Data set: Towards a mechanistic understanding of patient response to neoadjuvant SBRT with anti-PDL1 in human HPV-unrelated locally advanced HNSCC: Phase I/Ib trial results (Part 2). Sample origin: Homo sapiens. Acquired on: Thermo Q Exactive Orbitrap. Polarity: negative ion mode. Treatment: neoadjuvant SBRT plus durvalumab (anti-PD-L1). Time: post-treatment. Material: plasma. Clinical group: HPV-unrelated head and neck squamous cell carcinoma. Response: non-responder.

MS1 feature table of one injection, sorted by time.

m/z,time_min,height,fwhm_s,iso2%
111.044,4.23,5.4e3,6,-
155.946,4.25,8.6e3,15,-
93.021,4.27,5.7e3,6,-
241.217,4.27,7.6e3,20,-
210.925,4.29,7.0e3,3,-
125.059,4.29,5.3e3,12,-
117.019,4.30,9.3e3,23,-
253.866,4.31,8.2e3,15,-
152.034,4.31,5.3e3,5,-
98.011,4.31,7.6e3,6,-
256.865,4.32,1.0e4,22,-
177.859,4.32,8.6e3,27,-
164.888,4.32,6.7e3,15,-
174.933,4.32,6.4e3,8,-
126.038,4.32,6.3e3,8,-
129.018,4.33,1.1e4,5,-
184.985,4.33,1.1e4,16,-
294.831,4.33,8.9e3,6,-
96.983,4.33,8.6e3,10,-
285.942,4.33,7.7e3,13,-
338.795,4.33,7.7e3,12,-
176.858,4.33,6.6e3,4,-
139.039,4.33,6.6e3,21,-
125.023,4.33,6.0e3,5,-
190.061,4.33,5.9e3,4,-
116.078,4.33,5.2e3,5,-
213.185,4.33,5.1e3,4,-
89.034,4.33,5.0e3,6,-
178.858,4.34,9.2e3,16,-
131.045,4.34,8.4e3,4,-
96.976,4.34,2.6e4,24,-
214.949,4.34,8.0e3,19,-
272.861,4.34,6.8e3,13,-
161.937,4.34,6.5e3,7,-
231.123,4.34,6.0e3,4,-
214.859,4.34,5.2e3,4,-
253.217,4.34,4.8e3,4,-
117.918,4.35,5.3e3,3,-
76.011,4.35,5.2e3,4,-
198.953,4.36,1.4e4,27,-
124.954,4.36,7.0e3,18,-
150.001,4.36,5.1e3,4,-
83.012,4.37,6.2e3,10,-
149.060,4.37,5.7e3,10,-
163.050,4.37,5.1e3,4,-
190.072,4.37,4.7e3,5,-
130.956,4.38,6.5e3,15,-
111.044,4.38,5.4e3,4,-
114.055,4.38,5.4e3,8,-
131.045,4.38,8.9e3,4,-
142.061,4.40,5.6e3,4,-
156.943,4.40,4.3e3,3,-
250.867,4.41,6.1e3,5,-
183.933,4.41,6.1e3,29,-
202.073,4.42,5.2e3,10,-
210.848,4.42,5.2e3,9,-
213.149,4.42,4.9e3,8,-
174.860,4.42,8.5e3,16,-
129.018,4.42,8.0e3,2,-
182.861,4.42,5.4e3,9,-
292.945,4.42,5.3e3,7,-
200.858,4.43,7.9e3,26,-
209.067,4.43,5.0e3,5,-
172.062,4.43,4.5e3,5,-
337.796,4.45,5.0e3,4,-
192.077,4.45,4.8e3,4,-
129.018,4.46,6.9e3,3,-
124.058,4.46,4.7e3,4,-
264.952,4.46,4.3e3,5,-
111.044,4.46,4.2e3,3,-
153.041,4.48,4.9e3,6,-
145.061,4.48,6.0e3,22,-
210.925,4.48,5.2e3,28,-
166.025,4.48,4.9e3,10,-
169.122,4.48,4.8e3,6,-
112.022,4.48,4.6e3,4,-
142.995,4.48,4.5e3,3,-
118.950,4.48,3.8e3,3,-
254.961,4.49,6.1e3,5,-
165.077,4.49,6.0e3,7,-
96.983,4.49,5.5e3,11,-
130.058,4.49,5.3e3,5,-
256.846,4.49,4.8e3,8,-
125.023,4.49,4.3e3,8,-
115.001,4.50,6.1e3,6,-
163.025,4.50,5.9e3,4,-
168.077,4.50,5.5e3,8,-
76.011,4.50,5.5e3,11,-
130.086,4.50,5.5e3,12,-
338.795,4.50,3.9e3,3,-
121.014,4.51,4.9e3,5,-
106.003,4.51,4.6e3,5,-
143.914,4.52,4.9e3,4,-
161.082,4.52,4.7e3,4,-
138.055,4.52,4.2e3,3,-
131.045,4.54,9.5e3,7,-
129.018,4.54,8.3e3,5,-
105.029,4.54,5.8e3,13,-
83.012,4.54,4.7e3,16,-
143.035,4.55,5.7e3,5,-
209.849,4.55,5.2e3,6,-
178.962,4.55,5.1e3,9,-
253.866,4.55,4.3e3,4,-
222.884,4.56,5.2e3,6,-
116.078,4.56,7.7e3,8,-
325.818,4.56,5.6e3,8,-
192.077,4.56,5.0e3,25,-
206.871,4.56,4.6e3,8,-
106.016,4.57,5.6e3,14,-
210.848,4.57,4.4e3,4,-
131.035,4.58,2.1e4,16,-
152.034,4.58,6.0e3,3,-
213.185,4.58,5.0e3,5,-
83.995,4.58,4.9e3,6,-
157.024,4.58,4.2e3,8,-
198.905,4.59,5.1e3,4,-
156.954,4.60,4.4e3,4,-
141.922,4.60,4.3e3,14,-
150.001,4.60,3.9e3,3,-
203.056,4.61,5.2e3,10,-
118.941,4.61,5.1e3,12,-
206.850,4.61,5.1e3,8,-
145.097,4.61,4.5e3,2,-
214.859,4.61,4.2e3,3,-
126.934,4.62,4.5e3,6,-
173.056,4.62,5.7e3,17,-
292.945,4.62,5.6e3,20,-
196.894,4.62,4.8e3,16,-
126.864,4.62,4.2e3,13,-
129.017,4.63,7.1e3,6,-
181.072,4.63,6.3e3,7,-
143.035,4.63,5.8e3,8,-
188.904,4.63,5.7e3,22,-
158.046,4.63,5.4e3,19,-
353.010,4.63,5.2e3,5,-
352.997,4.63,5.0e3,3,-
239.077,4.63,4.8e3,3,-
156.055,4.63,4.7e3,17,-
154.935,4.63,4.6e3,8,-
163.050,4.63,4.3e3,4,-
116.042,4.64,6.4e3,23,-
153.041,4.64,4.8e3,6,-
79.016,4.65,6.7e3,9,-
325.818,4.66,5.9e3,14,-
175.071,4.66,4.9e3,4,-
176.858,4.66,4.8e3,4,-
117.918,4.66,4.1e3,5,-
136.897,4.66,1.2e4,10,-
131.045,4.66,1.1e4,8,-
149.054,4.66,5.9e3,16,-
195.051,4.66,5.7e3,5,-
113.925,4.66,5.7e3,11,-
142.982,4.66,5.7e3,13,-
130.956,4.66,5.7e3,10,-
154.927,4.66,5.1e3,2,-
174.040,4.66,4.7e3,6,-
158.089,4.66,4.4e3,4,-
242.825,4.67,5.6e3,6,-
112.026,4.67,4.6e3,16,-
169.122,4.68,6.5e3,5,-
136.971,4.68,6.0e3,5,-
162.019,4.68,5.9e3,29,-
154.050,4.68,5.5e3,10,-
119.034,4.68,4.6e3,3,-
340.795,4.68,4.4e3,5,-
201.077,4.69,4.8e3,12,-
172.105,4.69,4.7e3,4,-
164.082,4.70,4.8e3,13,-
163.025,4.71,5.1e3,2,-
96.983,4.71,5.1e3,10,-
131.035,4.71,1.7e4,6,-
141.019,4.71,6.1e3,16,-
83.995,4.71,5.6e3,4,-
93.020,4.71,5.0e3,6,-
102.008,4.71,3.7e3,3,-
155.035,4.72,4.7e3,8,-
96.031,4.73,3.8e3,7,-
119.034,4.74,5.3e3,10,-
93.000,4.75,6.3e3,29,-
161.011,4.76,7.6e3,32,-
365.003,4.76,5.3e3,12,-
153.054,4.76,4.4e3,7,-
168.077,4.77,4.8e3,3,-
126.935,4.77,4.1e3,4,-
163.951,4.77,4.0e3,3,-
157.024,4.78,4.7e3,9,-
133.998,4.79,4.6e3,7,-
196.072,4.80,4.7e3,5,-
106.016,4.82,5.3e3,9,-
118.028,4.82,4.7e3,15,-
145.097,4.82,4.5e3,5,-
164.888,4.82,4.3e3,5,-
72.992,4.83,6.7e4,3,-
129.018,4.83,6.8e3,5,-
200.858,4.83,4.3e3,6,-
153.091,4.85,4.3e3,4,-
136.897,4.88,1.0e4,6,-
146.965,4.88,5.4e3,8,-
149.054,4.88,5.2e3,7,-
266.834,4.88,4.8e3,5,-
142.061,4.88,4.4e3,11,-
110.071,4.88,4.3e3,3,-
154.086,4.88,3.7e3,11,-
119.946,4.88,3.9e3,7,-
158.089,4.88,3.6e3,5,-
264.836,4.90,5.0e3,12,-
83.012,4.90,4.5e3,6,-
239.077,4.94,5.9e3,13,-
369.983,4.94,5.5e3,7,-
176.858,4.94,5.3e3,4,-
112.022,4.94,5.3e3,4,-
145.097,4.94,5.2e3,4,-
180.972,4.94,4.6e3,6,-
188.057,4.94,4.5e3,7,-
174.860,4.95,6.0e3,3,-
213.149,4.95,4.2e3,4,-
183.933,4.97,7.1e3,4,-
156.056,4.97,4.0e3,5,-
172.105,4.97,3.8e3,11,-
